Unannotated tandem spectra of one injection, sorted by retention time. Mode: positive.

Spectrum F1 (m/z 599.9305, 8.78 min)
87.046 14
101.095 8
115.110 18
117.090 5
118.094 5
133.088 6
173.156 8
174.155 8
175.134 6
185.129 9
214.154 4
227.198 5
231.195 11
284.811 5
427.305 4
485.339 5
557.162 5
597.435 100

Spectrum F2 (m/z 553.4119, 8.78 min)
87.044 7
111.118 4
133.083 7
145.104 4
151.152 4
157.096 4
157.118 4
221.155 4
227.183 4
227.200 7
295.271 7
296.254 4
297.258 4
299.297 5
386.272 5
412.802 5
466.860 4
481.780 5
517.426 5
536.474 6
537.400 4
550.361 4
550.625 6
551.352 8
551.385 8
551.661 7
551.701 5
553.410 100

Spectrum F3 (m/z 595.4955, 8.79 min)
81.035 28
115.078 19
117.091 28
133.087 18
146.090 17
152.145 19
175.134 22
182.126 20
191.130 21
215.084 19
227.145 19
227.201 79
230.213 17
253.190 24
269.001 17
310.313 100
327.343 18
365.249 21
465.320 24
475.455 17
479.805 19
494.024 17
581.434 17
592.444 27
593.382 39
593.589 50
593.905 17
595.490 38

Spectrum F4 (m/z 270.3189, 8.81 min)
85.098 100
97.100 52
226.829 81
253.086 46

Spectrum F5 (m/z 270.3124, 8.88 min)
83.087 4
85.105 3
197.187 2
206.064 4
256.264 2
270.315 100

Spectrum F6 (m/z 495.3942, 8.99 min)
85.100 15
87.042 9
89.063 14
98.985 100
117.093 12
155.008 15
158.126 14
190.899 9
255.232 13
267.171 49
268.173 26
269.292 14
284.817 13
366.169 12
436.113 10
436.361 27
444.311 17
457.348 18
481.291 11
481.496 11
492.560 11

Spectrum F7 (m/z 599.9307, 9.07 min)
87.043 32
89.064 35
90.976 12
146.087 15
195.211 12
203.129 12
209.188 14
209.909 13
227.202 73
228.206 35
233.187 14
255.227 100
256.232 16
279.184 12
286.850 16
287.149 13
299.040 14
312.324 18
370.295 19
487.300 18
525.852 13
557.384 21
596.371 18
596.472 13
596.876 14
597.444 48
597.946 13
599.923 67

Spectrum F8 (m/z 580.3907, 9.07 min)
87.044 12
89.056 11
117.089 29
118.099 21
151.111 8
157.121 10
162.903 9
171.136 10
190.910 14
214.152 8
225.155 12
226.121 16
227.200 41
233.163 9
240.882 9
244.150 13
253.219 11
255.234 32
267.173 12
272.260 9
273.186 16
284.300 12
310.311 19
325.291 10
372.255 13
406.389 15
577.389 14
580.388 100

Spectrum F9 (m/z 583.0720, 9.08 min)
82.036 6
87.041 13
116.071 6
133.087 7
137.130 6
144.108 6
157.118 6
175.136 22
186.125 9
215.145 7
227.196 10
233.181 19
239.150 7
255.235 24
256.235 7
282.283 10
299.305 10
324.293 13
330.948 6
348.186 7
503.312 6
535.531 8
558.019 18
567.418 7
580.385 96
580.563 11
580.890 100
581.402 34

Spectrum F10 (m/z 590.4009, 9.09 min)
81.068 5
85.101 10
86.098 6
173.156 6
175.109 8
198.976 7
227.199 8
239.088 6
251.046 8
255.231 13
256.231 6
257.265 5
267.982 7
273.192 8
309.197 5
309.324 7
310.308 11
311.317 7
475.182 6
475.295 5
476.189 6
476.307 6
546.963 6
587.021 5
587.389 9
587.550 100
588.380 9
588.551 70

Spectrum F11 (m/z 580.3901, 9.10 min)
81.030 7
87.045 6
99.119 6
117.093 13
146.111 6
175.132 5
186.119 6
191.087 6
217.104 5
227.204 40
228.208 8
233.176 6
244.162 5
244.881 7
255.234 26
256.239 8
282.273 6
296.248 6
302.717 6
458.313 6
572.564 5
577.910 10
578.411 6
580.389 100

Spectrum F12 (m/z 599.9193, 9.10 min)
87.043 38
90.064 13
95.081 16
106.939 14
115.074 12
131.034 15
146.089 13
146.116 14
168.790 13
171.139 15
186.127 19
188.098 15
203.127 20
206.107 12
227.198 63
228.994 11
255.230 100
256.235 36
268.263 12
279.300 14
311.288 19
322.201 11
345.226 16
373.216 11
445.269 15
555.748 11
557.048 11
597.519 14

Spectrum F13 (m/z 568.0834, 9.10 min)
117.091 6
281.293 13
282.279 100
283.283 19
299.305 20
300.309 5
309.328 15
310.311 94
311.314 20
327.338 22
328.337 7
565.567 68
566.573 41

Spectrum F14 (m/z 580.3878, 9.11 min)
81.033 3
87.048 4
109.100 3
117.089 12
157.124 4
159.104 3
175.133 6
215.146 5
227.202 18
228.212 3
244.169 3
255.228 10
256.233 10
282.283 3
291.215 3
302.711 3
310.321 3
315.259 3
389.304 4
409.267 3
559.470 3
577.395 4
577.900 5
578.402 6
580.389 100

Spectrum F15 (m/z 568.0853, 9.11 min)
117.091 7
175.131 4
281.295 17
282.278 100
283.282 25
299.306 25
300.311 6
309.327 10
310.311 96
311.313 24
327.335 17
565.566 83
566.569 36

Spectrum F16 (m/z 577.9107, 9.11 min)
81.031 44
115.074 24
117.090 100
125.138 24
157.121 25
200.063 19
204.150 29
227.202 62
229.162 20
233.174 47
255.233 74
259.842 23
282.280 34
283.287 27
299.308 20
310.307 59
311.310 27
313.196 27
313.296 24
327.327 19
349.253 24
389.240 23
408.296 21
559.467 27
574.378 29
575.381 60
576.382 49
577.912 74

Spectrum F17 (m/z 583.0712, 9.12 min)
81.033 7
117.089 8
175.132 7
176.132 6
184.101 5
195.148 6
215.144 5
244.162 4
262.193 4
264.127 5
273.186 14
311.321 4
342.732 5
507.349 4
563.544 4
579.539 6
580.257 8
580.387 100
580.527 7
580.611 4
580.892 81
581.401 22

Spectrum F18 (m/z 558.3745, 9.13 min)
88.049 8
123.862 9
124.083 21
133.087 10
145.082 10
173.132 9
183.175 9
207.167 7
227.006 8
227.203 25
228.209 7
239.149 9
255.231 27
275.258 7
283.267 13
303.229 7
312.307 10
371.057 8
391.182 7
400.237 8
438.733 7
504.334 6
505.618 7
530.968 8
547.397 6
555.407 8
555.914 10
558.375 100

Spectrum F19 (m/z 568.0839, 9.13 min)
117.093 7
175.132 5
281.299 7
282.279 100
283.283 17
299.306 15
300.308 7
309.327 21
310.310 80
311.316 25
327.338 15
565.566 61
566.571 34

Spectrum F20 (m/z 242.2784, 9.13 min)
85.100 100
113.132 51

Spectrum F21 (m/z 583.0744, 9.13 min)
117.090 13
171.135 5
175.133 11
187.133 6
215.152 4
247.836 4
273.188 7
282.273 11
302.205 4
302.816 4
309.957 6
313.222 6
409.268 5
535.507 7
558.022 7
563.513 4
569.333 5
579.532 8
580.342 5
580.389 100
580.891 43
581.307 4
581.381 17

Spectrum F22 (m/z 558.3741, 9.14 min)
90.971 5
113.128 5
124.092 15
125.089 5
133.083 6
141.016 6
173.111 6
177.112 6
178.119 7
190.898 5
203.122 14
218.154 5
227.204 8
233.169 5
255.232 29
297.124 5
317.322 5
391.185 5
417.999 5
445.330 9
448.271 5
515.317 12
537.493 5
555.411 7
556.287 6
556.349 7
556.382 5
558.379 100

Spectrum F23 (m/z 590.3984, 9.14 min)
86.098 11
117.089 29
139.071 8
175.133 6
199.161 9
227.199 10
228.169 7
256.158 7
267.179 10
280.260 7
305.870 11
310.307 24
363.064 7
419.125 9
445.367 7
473.272 7
516.485 7
545.936 7
551.107 9
558.011 7
587.044 18
587.415 21
587.468 9
587.544 100
588.375 8
588.554 67
588.894 11
590.404 66

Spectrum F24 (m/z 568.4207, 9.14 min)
117.090 15
175.130 7
281.294 11
282.280 100
283.282 28
299.305 25
300.305 7
309.329 23
310.310 77
311.312 22
327.341 23
565.567 90
566.570 52

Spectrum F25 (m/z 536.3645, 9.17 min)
85.069 11
87.042 5
105.002 6
115.079 8
123.116 8
155.175 7
183.175 8
184.925 8
189.089 7
198.907 18
199.099 6
215.078 6
227.201 20
255.231 21
281.296 7
282.278 100
283.243 7
283.286 16
299.305 25
300.294 17
301.227 7
365.164 6
461.376 6
493.408 5
496.311 6
499.172 6
534.318 9
536.366 25

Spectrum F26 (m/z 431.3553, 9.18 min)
98.983 100
107.088 4
113.131 4
116.994 8
151.069 4
151.143 8
165.087 9
167.070 29
178.063 6
181.085 4
191.134 5
208.101 4
241.062 5
275.205 5
283.269 5
357.225 5
359.272 6
415.235 5
429.281 29
429.376 5
431.354 29

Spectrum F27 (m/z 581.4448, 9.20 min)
99.041 4
117.090 11
175.131 6
193.145 5
215.140 8
235.165 5
240.880 5
243.017 4
244.165 4
247.822 5
255.240 5
258.896 5
273.183 6
282.286 5
291.223 5
302.206 7
302.712 9
347.250 4
440.209 5
447.292 6
448.812 5
535.273 5
553.430 5
562.484 5
579.430 5
579.551 8
579.902 5
581.439 100

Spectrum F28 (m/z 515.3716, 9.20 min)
87.045 95
89.060 30
103.041 42
176.961 36
179.105 55
183.170 29
208.906 30
256.273 58
267.174 47
284.822 29
306.841 32
367.352 32
383.362 24
428.262 45
457.816 36
469.314 100
512.523 24
513.261 86
513.470 24

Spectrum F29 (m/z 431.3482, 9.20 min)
98.984 100
107.050 6
116.999 10
128.065 7
139.040 8
149.091 5
151.073 5
157.099 6
165.054 11
165.088 16
167.072 20
179.074 7
189.094 5
191.107 6
193.084 6
194.092 5
195.101 6
202.082 9
203.109 7
219.145 10
221.118 5
267.170 5
350.318 5
380.394 12
386.356 5
429.282 28
429.365 5
431.352 64

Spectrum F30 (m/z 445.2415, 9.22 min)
81.069 6
83.089 7
148.086 8
167.018 6
202.900 4
208.215 5
289.290 5
290.846 4
329.017 6
339.007 5
356.007 5
359.040 6
366.133 10
399.230 5
400.222 8
410.168 6
430.116 5
443.251 12
443.335 40
445.242 100

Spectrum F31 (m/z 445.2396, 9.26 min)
137.059 6
164.146 7
188.063 6
209.121 6
247.240 8
286.299 6
295.181 10
301.215 6
359.030 5
400.246 7
401.175 9
426.099 5
427.351 6
428.670 12
429.369 6
442.918 4
443.154 7
443.303 32
443.336 33
445.241 100

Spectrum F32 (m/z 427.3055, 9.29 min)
117.091 7
147.116 8
165.090 8
175.131 5
286.258 6
311.302 5
313.325 6
409.390 6
425.226 7
425.280 4
427.301 100

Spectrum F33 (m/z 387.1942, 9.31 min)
87.044 9
107.083 6
178.114 7
182.895 9
223.062 5
239.123 6
309.233 9
325.319 6
339.336 12
341.192 24
343.193 7
385.258 40
387.196 100

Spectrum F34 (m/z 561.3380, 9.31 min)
84.043 5
95.048 5
124.087 27
177.162 6
189.127 11
190.900 4
192.898 5
201.149 6
282.280 100
283.299 7
293.001 4
299.307 25
308.891 4
309.324 19
310.263 5
310.310 54
311.296 5
327.331 8
405.199 4
457.276 8
481.077 5
515.315 11
516.326 5
541.533 7
543.472 4
558.524 5
559.386 82
559.525 16

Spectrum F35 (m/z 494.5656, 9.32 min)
87.040 7
98.984 39
103.038 4
124.085 5
203.128 4
210.892 6
225.108 5
226.218 3
233.232 4
264.213 5
271.203 6
284.274 6
317.175 4
381.334 5
435.240 4
435.357 23
436.357 5
457.368 4
492.472 4
494.567 100

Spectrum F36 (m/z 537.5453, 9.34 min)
87.045 19
139.146 8
281.292 28
282.280 100
283.177 5
283.276 13
284.290 7
286.013 5
299.304 19
300.306 5
309.135 5
311.295 5
330.879 6
332.064 6
361.012 7
476.290 7
506.891 6
520.529 6
532.123 5
534.313 4
534.363 5
535.376 6
535.553 6

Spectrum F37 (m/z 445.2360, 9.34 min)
159.078 8
175.132 4
176.151 7
203.179 6
214.078 6
227.204 4
287.028 4
353.228 4
359.037 5
387.192 8
399.239 12
400.209 4
400.236 4
407.199 6
429.090 11
430.131 6
443.335 24
445.242 100

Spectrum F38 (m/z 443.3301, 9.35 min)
87.043 58
117.092 21
230.218 22
243.082 16
277.074 11
300.958 14
305.152 16
341.201 28
387.246 14
395.308 19
399.242 23
400.983 9
403.281 12
410.384 13
429.210 11
440.225 10
441.054 10
443.330 100

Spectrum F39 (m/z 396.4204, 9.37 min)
80.950 5
82.947 5
133.098 5
149.128 5
161.132 5
184.890 6
195.118 4
219.179 6
226.956 5
265.179 6
285.303 4
295.252 6
352.153 5
353.187 8
361.314 5
377.284 6
394.233 5
396.415 100

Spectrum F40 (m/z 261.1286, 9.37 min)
156.051 87
156.193 66
164.107 100
175.071 62
189.079 62

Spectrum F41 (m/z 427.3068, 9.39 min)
123.041 4
151.151 5
165.084 9
166.121 5
205.105 6
220.871 8
425.168 5
425.287 9
427.304 100

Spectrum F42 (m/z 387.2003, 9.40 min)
80.947 7
110.064 7
111.115 7
135.115 6
178.944 10
184.888 8
193.121 6
219.063 8
233.224 5
273.264 9
284.145 5
341.184 13
342.216 10
367.045 6
385.256 30
385.349 9
387.198 100

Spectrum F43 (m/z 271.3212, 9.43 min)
100.076 43
263.161 100
267.275 59
269.128 59

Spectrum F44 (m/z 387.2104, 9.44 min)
124.837 24
174.020 23
250.159 21
254.252 14
281.251 11
282.749 23
284.152 18
309.203 13
325.121 25
325.236 11
329.013 13
341.192 43
367.322 15
371.207 15
371.240 15
385.260 100
385.341 13

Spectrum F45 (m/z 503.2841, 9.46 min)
121.023 6
161.100 8
162.897 5
190.896 8
203.055 6
276.122 6
283.156 8
292.228 8
357.277 5
405.213 5
457.281 16
469.256 5
473.143 8
501.285 8
501.372 26
503.283 100

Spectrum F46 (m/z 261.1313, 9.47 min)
138.099 4
175.100 3
193.086 3
231.039 4
246.052 4
261.130 100

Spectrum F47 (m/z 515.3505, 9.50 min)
128.071 5
168.921 6
171.063 8
190.900 12
208.071 8
209.223 6
254.138 9
256.260 9
270.834 6
274.272 5
345.149 6
355.202 5
427.263 6
449.142 6
468.355 5
469.315 5
470.313 6
492.767 5
495.447 5
495.849 6
512.502 14
512.740 5
513.336 4
513.388 13
513.439 10
513.533 8
515.355 100

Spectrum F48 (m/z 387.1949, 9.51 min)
152.060 4
227.205 8
252.219 5
340.357 7
341.202 13
385.214 12
385.261 21
385.292 14
387.200 100

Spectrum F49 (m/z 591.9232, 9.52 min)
87.044 72
211.208 43
228.200 23
239.236 20
255.230 39
271.952 21
273.196 27
283.259 34
297.075 27
297.294 31
307.266 33
310.311 100
311.311 51
313.269 24
323.183 22
338.349 22
403.105 42
487.277 24
558.426 23
588.232 24
588.382 45
588.553 32
588.898 26
589.359 96
589.427 42
590.375 40
590.400 39
591.915 66

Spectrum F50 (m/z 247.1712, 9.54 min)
124.088 100
125.088 13
147.993 6
165.116 6
189.107 5
206.137 4

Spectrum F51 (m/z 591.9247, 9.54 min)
82.947 41
97.100 27
117.087 32
163.152 30
225.048 26
227.201 49
233.173 54
239.162 24
255.230 40
283.266 36
293.176 30
299.060 37
307.229 29
310.307 100
311.270 35
311.319 53
327.328 40
333.197 24
334.246 24
338.938 52
585.064 39
588.328 32
588.432 46
588.567 35
588.881 34
589.342 33
589.427 45
591.933 39

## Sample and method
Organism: Homo sapiens
Acquired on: maXis impact HD
Study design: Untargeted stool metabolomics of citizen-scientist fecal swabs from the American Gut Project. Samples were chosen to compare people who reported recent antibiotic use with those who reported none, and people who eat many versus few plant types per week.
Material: stool (fecal swab)
Method: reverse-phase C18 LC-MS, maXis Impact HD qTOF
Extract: 90% ethanol-water
Title: American Gut Phase 1 - Metabolomics
Tags: human, stool, fecal, metabolome
